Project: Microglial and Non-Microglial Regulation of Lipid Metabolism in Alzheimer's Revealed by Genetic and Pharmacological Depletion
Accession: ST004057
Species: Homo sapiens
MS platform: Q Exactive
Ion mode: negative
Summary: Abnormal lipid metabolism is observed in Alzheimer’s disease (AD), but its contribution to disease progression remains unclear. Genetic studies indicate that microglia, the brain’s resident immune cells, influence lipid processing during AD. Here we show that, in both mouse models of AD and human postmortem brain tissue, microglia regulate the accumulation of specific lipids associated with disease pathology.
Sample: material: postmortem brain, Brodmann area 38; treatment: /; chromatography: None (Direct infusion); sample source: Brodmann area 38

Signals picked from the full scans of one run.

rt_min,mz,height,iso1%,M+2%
2.37,726.365,7.8e4,-,-
2.37,816.525,7.6e4,-,-
2.37,607.380,7.6e4,-,-
2.37,833.922,7.5e4,-,-
2.37,769.528,7.0e4,-,-
2.37,901.537,6.8e4,-,-
2.37,646.608,6.4e4,-,-
2.37,844.635,5.7e4,-,-
2.37,764.004,5.6e4,-,-
2.38,645.906,9.9e4,-,-
2.38,990.916,9.3e4,-,-
2.38,878.887,9.1e4,-,-
2.38,708.940,9.0e4,-,-
2.38,768.950,8.0e4,-,-
2.38,630.372,7.3e4,-,-
2.38,677.443,7.1e4,-,-
2.38,740.935,6.7e4,-,-
2.38,601.947,6.6e4,-,-
2.38,973.829,6.5e4,-,-
2.38,860.631,6.0e4,-,-
2.38,823.561,5.3e4,-,-
2.38,855.493,5.1e4,-,-
2.39,931.492,8.8e4,-,-
2.39,811.891,8.7e4,-,-
2.39,828.892,8.6e4,-,-
2.39,756.930,8.5e4,-,-
2.39,698.464,8.5e4,-,-
2.39,930.626,8.4e4,-,-
2.39,700.411,8.3e4,-,-
2.39,907.526,7.9e4,-,-
2.39,711.898,7.4e4,-,-
2.39,766.509,7.1e4,-,-
2.39,915.580,6.9e4,-,-
2.39,788.575,6.4e4,-,-
2.39,779.536,6.4e4,-,-
2.39,976.776,6.1e4,-,-
2.39,775.525,6.0e4,-,-
2.39,665.433,6.0e4,-,-
2.39,862.645,5.9e4,-,-
2.39,566.948,5.3e4,-,-
2.40,595.381,8.6e4,-,-
2.40,630.955,7.9e4,-,-
2.40,870.544,7.6e4,-,-
2.40,574.952,7.6e4,-,-
2.40,640.942,7.1e4,-,-
2.40,607.467,6.2e4,-,-
2.40,786.559,5.9e4,-,-
2.42,768.539,5.3e4,-,-
2.43,901.619,7.4e4,-,-
2.43,892.525,7.2e4,-,-
2.43,743.536,6.9e4,-,-
2.43,752.551,6.4e4,-,-
2.44,800.926,1.0e5,-,-
2.44,746.482,5.3e4,-,-
2.45,850.922,9.8e4,-,-
2.45,784.932,5.8e4,-,-
2.46,867.924,9.1e4,-,-
2.46,844.635,7.6e4,-,-
2.46,577.436,7.0e4,-,-
2.46,878.490,6.8e4,-,-
2.46,877.620,6.6e4,-,-
2.47,924.919,1.0e5,-,-
2.47,634.367,9.8e4,-,-
2.47,868.595,9.6e4,-,-
2.47,572.476,8.7e4,-,-
2.47,902.596,8.2e4,-,-
2.47,776.501,8.1e4,-,-
2.47,595.883,7.8e4,-,-
2.47,597.423,7.7e4,-,-
2.47,783.926,7.0e4,-,-
2.47,962.479,6.9e4,-,-
2.47,732.475,6.7e4,-,-
2.47,646.608,6.6e4,-,-
2.47,994.875,6.6e4,-,-
2.47,745.900,6.5e4,-,-
2.47,710.943,6.4e4,-,-
2.47,790.495,5.9e4,-,-
2.47,741.377,5.6e4,-,-
2.48,874.600,7.6e4,-,-
2.48,878.887,6.8e4,-,-
2.48,810.432,5.9e4,-,-
2.48,756.930,5.7e4,-,-
2.48,883.919,5.2e4,-,-
2.48,769.528,4.9e4,-,-
2.49,992.411,6.2e4,-,-
2.49,836.936,5.3e4,-,-
2.50,786.559,5.1e4,-,-
2.51,595.910,9.2e4,-,-
2.51,770.946,7.4e4,-,-
2.51,811.891,6.4e4,-,-
2.51,578.269,4.6e4,-,-
2.52,734.935,5.9e4,-,-
2.52,870.615,5.7e4,-,-
2.52,857.923,5.4e4,-,-
2.55,615.253,6.2e4,-,-
2.56,681.467,6.6e4,-,-
2.56,695.903,6.3e4,-,-
2.56,864.494,5.2e4,-,-
2.56,805.514,4.5e4,-,-
2.57,711.898,7.5e4,-,-
